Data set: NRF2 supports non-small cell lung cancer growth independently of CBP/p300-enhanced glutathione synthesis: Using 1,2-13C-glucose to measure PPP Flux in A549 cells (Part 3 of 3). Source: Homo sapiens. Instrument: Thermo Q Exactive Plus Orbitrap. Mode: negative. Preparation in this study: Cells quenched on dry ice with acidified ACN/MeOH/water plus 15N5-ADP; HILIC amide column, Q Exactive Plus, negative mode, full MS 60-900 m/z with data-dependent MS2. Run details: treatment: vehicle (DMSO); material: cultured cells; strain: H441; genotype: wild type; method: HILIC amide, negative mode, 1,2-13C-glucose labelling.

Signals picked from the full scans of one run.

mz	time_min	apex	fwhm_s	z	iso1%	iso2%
91.030	6.54	1.1e6	12	-	-	-
84.950	6.54	1.1e6	1	-	-	-
94.979	6.54	6.8e5	61	-	-	-
136.023	6.54	3.5e5	2	-	-	-
61.017	6.55	5.0e6	2	-	-	-
96.968	6.56	2.9e6	1	-	-	-
61.987	6.57	4.5e6	4	-	-	-
82.953	6.57	3.1e6	3	-	-	-
84.950	6.57	1.0e6	1	-	-	-
89.023	6.57	2.1e6	2	-	-	-
134.017	6.58	2.2e6	2	-	-	-
127.000	6.58	1.4e6	2	-	-	-
119.034	6.58	5.1e5	5	-	-	-
136.023	6.58	4.6e5	5	-	-	-
61.987	6.58	4.9e6	2	-	-	-
61.987	6.60	5.0e6	2	-	-	-
130.086	6.60	1.1e6	2	-	-	-
84.950	6.60	1.2e6	2	-	-	-
134.017	6.61	2.3e6	5	-	-	-
133.016	6.61	4.0e5	3	-	-	-
89.023	6.61	2.2e6	3	-	-	-
82.953	6.62	3.4e6	1	-	-	-
130.086	6.62	1.1e6	4	-	-	-
119.016	6.62	8.6e5	2	-	-	-
84.950	6.63	1.2e6	2	-	-	-
89.023	6.64	2.3e6	2	-	-	-
121.028	6.64	5.4e5	4	-	-	-
136.023	6.64	3.9e5	3	-	-	-
127.000	6.66	1.7e6	5	-	-	-
119.034	6.66	5.1e5	2	-	-	-
82.953	6.66	3.7e6	4	-	-	-
134.017	6.68	2.1e6	2	-	-	-
130.086	6.68	1.1e6	2	-	-	-
89.023	6.68	2.2e6	2	-	-	-
84.950	6.69	1.3e6	2	-	-	-
117.928	6.69	4.2e5	23	-	-	-
129.055	6.69	3.9e5	153	-	-	-
232.925	6.71	6.0e5	53	-	-	-
136.023	6.72	4.0e5	3	-	-	-
147.029	6.72	4.2e5	12	-	-	-
116.933	6.72	3.5e5	40	-	-	-
82.953	6.72	4.0e6	3	-	-	-
89.023	6.72	2.0e6	3	-	-	-
88.039	6.72	1.9e6	8	-	-	-
115.003	6.72	1.7e6	2	-	-	-
119.016	6.72	9.6e5	8	-	-	-
123.901	6.72	7.0e5	29	-	-	-
166.983	6.72	6.6e5	43	-	-	-
130.086	6.73	1.2e6	2	-	-	-
114.935	6.73	6.9e5	102	-	-	-
136.023	6.73	3.8e5	1	-	-	-
130.086	6.74	9.8e5	3	-	-	-
121.028	6.74	8.0e5	7	1	9	-
144.044	6.75	5.5e5	2	-	-	-
88.039	6.76	1.7e6	2	-	-	-
127.000	6.76	1.6e6	4	-	-	-
115.003	6.76	1.5e6	2	-	-	-
84.950	6.77	1.3e6	4	-	-	-
119.034	6.77	5.1e5	2	-	-	-
133.016	6.77	3.3e5	4	-	-	-
82.953	6.78	3.8e6	3	-	-	-
89.023	6.78	2.0e6	2	-	-	-
88.039	6.79	1.8e6	14	-	-	-
84.950	6.79	1.4e6	2	-	-	-
134.017	6.79	1.6e6	4	-	-	-
115.003	6.79	1.3e6	5	-	-	-
136.023	6.80	3.3e5	2	-	-	-
127.000	6.80	1.5e6	2	-	-	-
121.028	6.81	5.2e5	2	-	-	-
227.005	6.81	3.8e5	44	-	-	-
119.034	6.82	4.6e5	3	-	-	-
121.028	6.83	6.1e5	14	-	-	-
82.953	6.84	3.8e6	2	-	-	-
130.086	6.84	1.1e6	2	-	-	-
154.946	6.84	1.1e6	55	-	-	-
119.034	6.84	4.4e5	1	-	-	-
84.950	6.84	1.4e6	3	-	-	-
89.023	6.85	2.0e6	2	-	-	-
119.016	6.85	9.0e5	9	-	-	-
82.953	6.86	4.0e6	4	-	-	-
84.950	6.87	1.4e6	3	-	-	-
127.000	6.87	1.5e6	3	-	-	-
119.034	6.91	4.7e5	4	-	-	-
89.023	6.91	1.9e6	2	-	-	-
74.024	6.92	3.6e5	213	-	-	-
130.086	6.92	1.1e6	2	-	-	-
82.953	6.93	4.1e6	4	-	-	-
127.000	6.93	1.5e6	5	-	-	-
84.950	6.93	1.4e6	2	-	-	-
73.028	6.93	6.1e5	155	-	-	-
112.984	6.93	4.6e5	16	-	-	-
119.034	6.93	4.3e5	3	-	-	-
91.030	6.93	1.0e6	11	-	-	-
116.927	6.95	4.9e6	147	-	-	-
130.086	6.98	1.1e6	2	-	-	-
119.016	6.98	7.8e5	3	-	-	-
127.000	6.99	1.3e6	3	-	-	-
82.953	7.00	3.4e6	2	-	-	-
119.034	7.00	4.2e5	2	-	-	-
119.034	7.01	4.6e5	1	-	-	-
88.039	7.02	1.8e6	1	-	-	-
283.029	7.02	1.2e6	64	-	-	-
84.950	7.02	1.2e6	2	-	-	-
203.029	7.02	6.9e5	31	-	-	-
89.023	7.03	1.9e6	11	-	-	-
127.000	7.04	1.4e6	1	-	-	-
130.086	7.04	1.1e6	4	-	-	-
343.037	7.04	1.1e6	20	1	32	30
189.007	7.04	5.0e5	31	-	-	-
119.016	7.04	7.8e5	2	-	-	-
379.004	7.04	5.6e5	26	-	-	-
202.026	7.06	4.0e6	30	-	-	-
187.009	7.06	3.3e6	33	-	-	-
119.016	7.07	8.8e5	4	1	7	5
119.034	7.07	4.2e5	4	-	-	-
127.000	7.08	1.3e6	3	-	-	-
184.009	7.08	9.4e5	23	-	-	-
117.928	7.08	6.1e5	55	-	-	-
188.009	7.08	3.8e5	27	-	-	-
127.000	7.10	1.3e6	2	-	-	-
119.034	7.10	4.8e5	3	-	-	-
82.953	7.11	3.1e6	1	-	-	-
130.086	7.11	1.2e6	4	-	-	-
84.950	7.12	1.2e6	3	-	-	-
90.046	7.13	4.5e5	42	-	-	-
119.016	7.13	8.2e5	2	-	-	-
82.953	7.14	3.1e6	2	-	-	-
236.992	7.15	4.1e5	35	-	-	-
130.086	7.16	1.2e6	3	-	-	-
84.950	7.16	1.2e6	2	-	-	-
119.034	7.16	4.1e5	2	-	-	-
82.953	7.18	3.3e6	4	-	-	-
88.039	7.18	1.9e6	3	-	-	-
84.950	7.18	1.2e6	3	-	-	-
89.023	7.19	1.9e6	3	-	-	-
127.000	7.19	1.4e6	9	-	-	-
89.023	7.21	1.7e6	1	-	-	-
96.968	7.22	2.0e6	2	-	-	-
84.950	7.22	1.2e6	2	-	-	-
130.086	7.25	1.3e6	7	-	-	-
119.016	7.25	7.0e5	3	-	-	-
119.034	7.26	4.2e5	5	-	-	-
82.953	7.28	3.5e6	5	-	-	-
91.030	7.28	1.1e6	38	-	-	-
119.016	7.28	7.6e5	2	-	-	-
96.968	7.28	1.9e6	7	-	-	-
84.950	7.30	1.2e6	2	-	-	-
89.023	7.30	1.9e6	7	-	-	-
130.086	7.30	1.2e6	3	-	-	-
119.016	7.31	7.1e5	1	-	-	-
84.950	7.31	1.3e6	1	-	-	-
127.000	7.32	1.4e6	4	-	-	-
82.953	7.32	3.7e6	4	-	-	-
130.086	7.34	1.4e6	3	-	-	-
119.016	7.34	7.9e5	2	-	-	-
89.023	7.36	1.9e6	4	-	-	-
82.953	7.37	3.9e6	3	-	-	-
96.968	7.37	1.9e6	3	-	-	-
84.950	7.37	1.3e6	3	-	-	-
130.086	7.37	1.2e6	2	-	-	-
119.016	7.37	7.8e5	5	-	-	-
119.034	7.37	4.4e5	5	-	-	-
127.000	7.40	1.5e6	5	-	-	-
116.071	7.40	5.3e5	80	1	8	-
88.039	7.40	2.0e6	18	-	-	-
114.055	7.40	1.8e6	19	-	-	-
130.086	7.40	1.3e6	1	-	-	-
119.034	7.40	4.3e5	3	-	-	-
84.950	7.41	1.4e6	2	-	-	-
123.901	7.41	5.8e5	38	-	-	-
96.968	7.42	2.0e6	70	-	-	-
130.086	7.42	1.2e6	1	-	-	-
89.023	7.42	1.8e6	3	-	-	-
135.020	7.43	3.3e5	1	-	-	-
130.086	7.44	1.3e6	3	-	-	-
84.950	7.45	1.3e6	2	-	-	-
90.046	7.45	4.6e5	95	-	-	-
61.017	7.45	5.0e6	2	-	-	-
119.016	7.45	7.6e5	4	-	-	-
135.020	7.46	3.4e5	2	-	-	-
116.071	7.46	5.0e5	6	-	-	-
112.984	7.46	4.5e5	329	-	-	-
89.023	7.46	1.8e6	2	-	-	-
127.000	7.46	1.4e6	4	-	-	-
112.050	7.47	5.8e5	202	-	-	-
135.020	7.47	3.8e5	2	-	-	-
84.950	7.48	1.3e6	1	-	-	-
130.086	7.49	1.2e6	4	-	-	-
84.950	7.50	1.3e6	1	-	-	-
89.023	7.50	1.8e6	3	-	-	-
127.000	7.50	1.2e6	2	-	-	-
82.953	7.51	4.0e6	2	-	-	-
119.034	7.51	4.4e5	5	-	-	-
89.023	7.53	1.7e6	1	-	-	-
82.953	7.53	4.1e6	3	-	-	-
88.039	7.53	1.9e6	4	-	-	-
84.950	7.53	1.4e6	4	-	-	-
135.020	7.53	4.0e5	2	-	-	-
119.016	7.54	7.4e5	4	-	-	-
116.071	7.54	4.7e5	35	-	-	-
